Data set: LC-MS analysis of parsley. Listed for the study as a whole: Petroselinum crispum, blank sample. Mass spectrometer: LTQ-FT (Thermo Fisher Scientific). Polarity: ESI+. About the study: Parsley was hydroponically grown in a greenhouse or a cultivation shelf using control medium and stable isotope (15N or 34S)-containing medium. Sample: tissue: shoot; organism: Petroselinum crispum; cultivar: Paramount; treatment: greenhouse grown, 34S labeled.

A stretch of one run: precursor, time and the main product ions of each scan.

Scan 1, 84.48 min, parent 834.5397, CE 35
[261.1825]=18
[313.3580]=62
[334.7518]=10
[335.4071]=61
[539.4342]=41
[561.4406]=48
[573.5441]=100
[591.3522]=96
[745.5623]=16
[780.9497]=11
[781.6052]=10
[799.4659]=50
[816.8981]=43
[817.5367]=95

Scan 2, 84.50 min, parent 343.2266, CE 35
[149.1022]=19
[163.1108]=13
[177.0662]=76
[178.0632]=44
[191.0238]=12
[227.0264]=20
[228.1718]=18
[244.2208]=16
[245.1190]=80
[246.0962]=100
[260.1262]=16
[288.1824]=18
[325.2568]=43
[326.2576]=90

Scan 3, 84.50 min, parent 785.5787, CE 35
[279.2016]=12
[404.2633]=12
[505.4247]=40
[523.4327]=35
[563.5421]=21
[597.7430]=27
[620.2860]=18
[622.6011]=74
[623.5992]=100
[644.6768]=29
[693.3464]=20
[749.3763]=12
[755.2090]=11
[767.3399]=27

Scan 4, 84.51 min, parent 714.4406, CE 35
[355.1942]=6
[378.1359]=6
[392.1746]=7
[459.6556]=6
[499.4332]=23
[517.4094]=100
[573.7875]=8
[599.6146]=10
[601.7018]=36
[661.3356]=7
[661.9943]=8
[679.4093]=9
[695.3691]=10
[696.3555]=11

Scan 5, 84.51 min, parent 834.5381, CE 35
[261.2267]=7
[295.2302]=8
[317.0810]=10
[335.3358]=46
[525.1595]=7
[539.2864]=29
[561.2824]=28
[573.5191]=81
[591.2396]=69
[745.4189]=9
[781.4276]=13
[799.4677]=48
[816.5992]=10
[817.2700]=100

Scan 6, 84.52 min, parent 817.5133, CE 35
[261.2268]=9
[313.1901]=24
[335.2772]=10
[539.3779]=11
[561.3970]=14
[573.4394]=28
[590.8436]=22
[591.5198]=100
[637.3503]=6
[681.4471]=7
[745.2746]=13
[763.3669]=6
[781.7283]=7
[799.4691]=82

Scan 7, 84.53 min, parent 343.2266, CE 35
[149.1770]=16
[176.9855]=71
[178.1147]=55
[191.1329]=10
[192.1813]=17
[207.1294]=10
[208.1107]=8
[228.1749]=17
[245.1809]=44
[246.1440]=100
[260.2106]=17
[288.2748]=14
[325.3935]=18
[326.2813]=94

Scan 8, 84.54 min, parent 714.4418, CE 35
[307.3483]=9
[393.3784]=6
[451.9167]=5
[485.3777]=4
[499.2203]=15
[499.8395]=4
[517.4725]=100
[535.3126]=10
[643.4111]=9
[652.5190]=5
[656.4777]=4
[661.2730]=42
[678.8895]=20
[696.2574]=11

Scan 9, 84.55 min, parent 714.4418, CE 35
[301.3152]=54
[325.2410]=42
[341.2733]=50
[509.2822]=40
[518.2491]=95
[539.3561]=60
[543.5524]=54
[579.2338]=44
[610.7697]=41
[641.3644]=100
[662.2009]=76
[679.5151]=95
[683.3187]=50
[687.2590]=42

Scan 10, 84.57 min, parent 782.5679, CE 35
[384.4207]=4
[399.2582]=4
[423.6685]=5
[443.1957]=3
[501.1552]=3
[502.4215]=100
[520.4636]=53
[578.6146]=4
[599.6494]=6
[641.6082]=4
[642.6272]=16
[722.3719]=7

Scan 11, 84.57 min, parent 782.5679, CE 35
[325.2197]=5
[405.2664]=8
[502.3611]=96
[503.4802]=49
[520.3489]=100
[521.4172]=64
[573.6602]=5
[591.3262]=5
[598.0135]=7
[599.1168]=3
[600.7764]=10
[640.1330]=3

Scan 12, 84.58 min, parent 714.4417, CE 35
[307.3690]=6
[463.1573]=4
[499.4349]=26
[512.2013]=4
[517.3667]=100
[539.6061]=6
[573.1973]=4
[601.7516]=9
[643.4916]=15
[653.3079]=4
[661.3060]=32
[678.6904]=10
[696.2298]=19
[697.0497]=6

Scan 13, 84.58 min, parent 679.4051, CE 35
[273.1389]=6
[283.2201]=16
[323.3748]=6
[427.2827]=6
[517.4150]=40
[519.3779]=8
[520.4448]=19
[535.6266]=12
[537.4022]=7
[538.4761]=15
[559.4629]=8
[625.4090]=20
[643.5961]=7
[661.4016]=100

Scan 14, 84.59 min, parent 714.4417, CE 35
[262.1255]=36
[283.0881]=30
[307.3108]=66
[349.3748]=41
[387.3187]=40
[425.2220]=42
[455.4291]=32
[481.2526]=28
[494.5877]=42
[518.3647]=57
[535.2842]=100
[574.4006]=33
[643.3140]=28
[697.3122]=62

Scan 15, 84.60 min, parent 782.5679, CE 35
[352.0707]=4
[502.4266]=100
[520.4356]=52
[599.4461]=15
[610.4379]=4
[722.3448]=3
[735.2300]=9
[763.7295]=4

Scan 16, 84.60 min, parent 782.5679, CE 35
[218.2343]=4
[319.2227]=4
[347.1030]=4
[383.0388]=4
[410.0978]=9
[443.4012]=4
[446.1119]=4
[502.3737]=100
[503.3265]=26
[520.4096]=47
[521.4188]=51
[599.5715]=3
[611.5057]=4
[748.9370]=7

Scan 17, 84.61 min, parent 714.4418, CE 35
[308.8452]=17
[315.7219]=16
[327.2907]=19
[443.1984]=30
[489.1898]=16
[540.6129]=26
[581.4848]=28
[587.3170]=44
[628.7877]=19
[643.2441]=18
[652.8547]=16
[679.2590]=19
[681.5240]=20
[697.2989]=100

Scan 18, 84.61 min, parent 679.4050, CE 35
[343.3164]=11
[411.0016]=14
[427.2084]=14
[499.4783]=50
[517.4095]=84
[519.4598]=29
[520.4518]=23
[535.3409]=12
[607.3193]=11
[625.4637]=18
[631.3360]=11
[643.4002]=28
[660.8101]=23
[661.4639]=100

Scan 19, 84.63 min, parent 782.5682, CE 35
[233.2830]=3
[277.0376]=7
[358.4072]=4
[383.4449]=3
[403.4333]=3
[502.3892]=75
[520.4932]=100
[524.3782]=6
[599.5185]=2
[625.3315]=4
[718.2653]=10
[773.1297]=3

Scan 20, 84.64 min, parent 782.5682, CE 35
[265.0770]=10
[437.1038]=5
[444.2721]=8
[484.3676]=4
[502.5223]=100
[503.5020]=79
[520.3594]=90
[521.2494]=22
[525.3683]=5
[565.2023]=7
[600.7784]=18

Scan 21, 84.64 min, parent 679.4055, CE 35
[309.1735]=24
[429.4576]=7
[451.2982]=10
[495.5128]=7
[499.2264]=7
[517.4199]=58
[519.3788]=9
[520.5068]=12
[535.3620]=8
[567.3830]=9
[625.4403]=7
[643.4357]=16
[660.7982]=10
[661.4535]=100

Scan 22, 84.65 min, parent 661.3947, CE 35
[193.0957]=21
[211.1709]=38
[285.2047]=17
[307.2458]=16
[341.1464]=17
[355.2523]=27
[411.2484]=18
[415.2123]=24
[433.2945]=15
[499.5017]=70
[517.4603]=43
[607.5961]=25
[625.4681]=59
[643.3157]=100

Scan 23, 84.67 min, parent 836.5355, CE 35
[313.2513]=64
[335.3422]=42
[467.4280]=11
[541.2203]=43
[563.2620]=43
[573.0206]=17
[573.6208]=79
[591.3958]=62
[747.3272]=11
[765.4484]=18
[783.4854]=17
[801.4771]=58
[818.5948]=14
[819.2864]=100

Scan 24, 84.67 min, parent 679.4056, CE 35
[213.0356]=8
[290.9952]=8
[302.3381]=6
[309.3397]=8
[310.1396]=12
[352.9642]=11
[373.4583]=9
[380.4626]=6
[500.1283]=13
[518.4788]=39
[519.2341]=6
[608.4660]=11
[644.5538]=20
[662.3701]=100

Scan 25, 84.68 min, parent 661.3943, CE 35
[211.1647]=24
[267.2696]=18
[285.2365]=15
[307.2745]=14
[341.2939]=22
[355.1957]=18
[359.2748]=11
[411.2935]=28
[433.2289]=22
[499.4595]=60
[517.3467]=49
[607.2332]=34
[625.4181]=39
[643.4377]=100

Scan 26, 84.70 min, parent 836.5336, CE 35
[313.3167]=48
[335.3315]=31
[541.3118]=40
[563.3391]=26
[573.4767]=59
[575.6205]=13
[591.3298]=63
[592.4702]=5
[608.3322]=6
[747.4290]=6
[765.3981]=9
[783.4959]=17
[801.3922]=31
[819.1891]=100

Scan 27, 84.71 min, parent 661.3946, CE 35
[211.0954]=20
[307.2003]=10
[323.2821]=14
[341.2770]=20
[355.2601]=21
[411.2780]=22
[415.3093]=12
[433.2421]=16
[499.4096]=58
[517.4139]=48
[569.3539]=11
[607.4680]=13
[625.4416]=60
[643.3519]=100

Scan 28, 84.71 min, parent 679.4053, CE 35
[211.0557]=7
[232.9885]=10
[262.9006]=10
[301.3404]=16
[499.4078]=10
[518.4682]=18
[536.4925]=23
[569.0448]=10
[626.4852]=11
[644.2796]=10
[648.0085]=14
[661.7228]=25
[662.4858]=100
[663.4755]=13

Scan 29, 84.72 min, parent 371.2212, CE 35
[164.9102]=25
[177.0353]=17
[217.2123]=11
[221.0822]=19
[271.2771]=11
[283.0582]=11
[307.3492]=14
[310.3545]=14
[324.9106]=15
[335.1718]=13
[343.3382]=12
[352.6701]=36
[353.4286]=100
[354.3819]=12

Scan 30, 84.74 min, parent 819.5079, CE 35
[261.2114]=9
[313.3181]=30
[317.2946]=5
[335.3199]=17
[467.2234]=5
[541.3099]=21
[563.1760]=11
[573.5014]=25
[591.2590]=100
[593.4913]=7
[747.5312]=13
[765.3954]=5
[783.4703]=8
[801.4012]=47
